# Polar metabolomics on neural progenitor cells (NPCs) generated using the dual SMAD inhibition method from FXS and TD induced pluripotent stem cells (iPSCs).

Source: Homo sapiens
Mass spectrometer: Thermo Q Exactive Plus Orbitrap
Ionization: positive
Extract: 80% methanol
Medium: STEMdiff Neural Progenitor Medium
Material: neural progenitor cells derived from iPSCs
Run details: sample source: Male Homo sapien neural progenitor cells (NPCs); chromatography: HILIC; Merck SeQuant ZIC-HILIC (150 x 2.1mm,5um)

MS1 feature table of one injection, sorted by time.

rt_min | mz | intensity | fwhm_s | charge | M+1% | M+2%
5.88 | 212.164 | 8.0e4 | 43 | - | - | -
5.88 | 136.076 | 7.3e4 | 27 | - | - | -
5.88 | 105.045 | 7.0e4 | 43 | - | - | -
5.88 | 150.027 | 5.8e4 | 13 | - | - | -
5.90 | 360.179 | 1.7e5 | 14 | - | - | -
5.90 | 146.060 | 1.4e5 | 11 | - | - | -
5.90 | 213.159 | 1.1e5 | 44 | - | - | -
5.90 | 157.133 | 1.1e5 | 46 | - | - | -
5.90 | 391.283 | 1.1e5 | 46 | - | - | -
5.90 | 349.697 | 1.1e5 | 9 | - | - | -
5.90 | 159.092 | 7.6e4 | 7 | - | - | -
5.90 | 125.107 | 7.4e4 | 41 | - | - | -
5.90 | 103.087 | 6.7e4 | 41 | - | - | -
5.92 | 139.050 | 3.8e5 | 13 | - | - | -
5.92 | 521.170 | 3.4e5 | 16 | - | - | -
5.92 | 145.097 | 2.6e5 | 124 | - | - | -
5.92 | 120.066 | 1.1e5 | 43 | - | - | -
5.92 | 253.129 | 1.1e5 | 16 | - | - | -
5.92 | 223.118 | 1.0e5 | 38 | - | - | -
5.92 | 430.110 | 9.6e4 | 9 | - | - | -
5.92 | 276.066 | 9.6e4 | 14 | - | - | -
5.92 | 168.077 | 9.3e4 | 40 | - | - | -
5.92 | 134.071 | 9.3e4 | 41 | - | - | -
5.92 | 131.082 | 8.7e4 | 37 | - | - | -
5.92 | 240.142 | 8.2e4 | 41 | - | - | -
5.92 | 142.159 | 7.9e4 | 34 | - | - | -
5.92 | 178.097 | 7.5e4 | 40 | - | - | -
5.92 | 371.192 | 6.4e4 | 10 | - | - | -
5.92 | 199.108 | 5.0e4 | 21 | - | - | -
5.95 | 302.114 | 6.8e5 | 21 | 1 | 11 | -
5.95 | 166.086 | 3.8e5 | 46 | - | - | -
5.95 | 514.249 | 2.5e5 | 37 | - | - | -
5.95 | 137.082 | 2.2e5 | 108 | - | - | -
5.95 | 144.065 | 1.9e5 | 47 | - | - | -
5.95 | 543.151 | 1.8e5 | 14 | - | - | -
5.95 | 258.108 | 1.3e5 | 16 | - | - | -
5.95 | 108.056 | 1.2e5 | 44 | - | - | -
5.95 | 318.079 | 9.3e4 | 14 | - | - | -
5.95 | 206.067 | 7.9e4 | 40 | - | - | -
5.95 | 167.107 | 7.6e4 | 37 | - | - | -
5.95 | 236.149 | 7.5e4 | 11 | - | - | -
5.95 | 389.345 | 4.7e4 | 11 | - | - | -
5.97 | 504.173 | 4.0e5 | 14 | - | - | -
5.97 | 192.024 | 2.1e5 | 14 | - | - | -
5.97 | 261.076 | 1.5e5 | 6 | - | - | -
5.97 | 96.045 | 1.1e5 | 46 | - | - | -
5.97 | 234.185 | 8.9e4 | 36 | - | - | -
5.97 | 101.035 | 8.0e4 | 44 | - | - | -
5.97 | 189.113 | 7.0e4 | 13 | - | - | -
5.97 | 228.195 | 6.5e4 | 13 | - | - | -
5.97 | 284.294 | 5.8e4 | 38 | - | - | -
5.99 | 280.138 | 3.6e5 | 23 | 1 | 21 | -
5.99 | 186.076 | 1.9e5 | 38 | - | - | -
5.99 | 123.067 | 1.5e5 | 47 | - | - | -
5.99 | 145.133 | 9.7e4 | 44 | - | - | -
5.99 | 88.040 | 8.3e4 | 13 | - | - | -
5.99 | 99.067 | 7.7e4 | 31 | - | - | -
5.99 | 322.187 | 7.4e4 | 14 | - | - | -
5.99 | 177.113 | 6.2e4 | 26 | - | - | -
5.99 | 324.096 | 4.9e4 | 14 | - | - | -
6.02 | 204.087 | 4.4e5 | 37 | - | - | -
6.02 | 205.082 | 3.7e5 | 16 | - | - | -
6.02 | 227.064 | 2.5e5 | 13 | - | - | -
6.02 | 164.082 | 1.2e5 | 41 | - | - | -
6.02 | 166.097 | 1.1e5 | 47 | - | - | -
6.02 | 188.055 | 8.7e4 | 11 | - | - | -
6.02 | 455.180 | 8.2e4 | 10 | - | - | -
6.02 | 448.290 | 6.2e4 | 26 | - | - | -
6.02 | 106.087 | 6.0e4 | 29 | - | - | -
6.02 | 449.223 | 4.7e4 | 14 | - | - | -
6.02 | 211.133 | 4.5e4 | 17 | - | - | -
6.04 | 222.097 | 1.5e5 | 37 | - | - | -
6.04 | 168.065 | 9.2e4 | 40 | - | - | -
6.04 | 471.206 | 8.9e4 | 20 | - | - | -
6.04 | 267.154 | 7.7e4 | 23 | - | - | -
6.04 | 160.097 | 7.2e4 | 43 | - | - | -
6.04 | 286.237 | 6.7e4 | 30 | - | - | -
6.04 | 161.092 | 5.3e4 | 14 | - | - | -
6.04 | 515.412 | 5.3e4 | 19 | - | - | -
6.04 | 95.024 | 5.2e4 | 10 | - | - | -
6.04 | 323.050 | 5.1e4 | 16 | - | - | -
6.07 | 127.087 | 6.0e5 | 68 | 1 | 9 | -
6.07 | 282.048 | 2.2e5 | 14 | - | - | -
6.07 | 149.082 | 1.6e5 | 51 | - | - | -
6.07 | 155.081 | 7.7e4 | 38 | - | - | -
6.07 | 135.066 | 7.4e4 | 40 | - | - | -
6.07 | 113.048 | 7.2e4 | 11 | - | - | -
6.07 | 505.176 | 7.0e4 | 11 | - | - | -
6.07 | 139.098 | 5.9e4 | 27 | - | - | -
6.07 | 494.157 | 5.5e4 | 13 | - | - | -
6.07 | 147.168 | 5.2e4 | 11 | - | - | -
6.07 | 133.076 | 4.7e4 | 19 | - | - | -
6.07 | 531.408 | 4.7e4 | 10 | - | - | -
6.07 | 143.040 | 4.5e4 | 7 | - | - | -
6.09 | 140.082 | 4.1e5 | 105 | - | - | -
6.09 | 129.102 | 2.8e5 | 107 | - | - | -
6.09 | 323.062 | 1.2e5 | 20 | - | - | -
6.09 | 532.439 | 1.2e5 | 46 | - | - | -
6.09 | 251.070 | 9.1e4 | 17 | - | - | -
6.09 | 102.067 | 8.7e4 | 23 | - | - | -
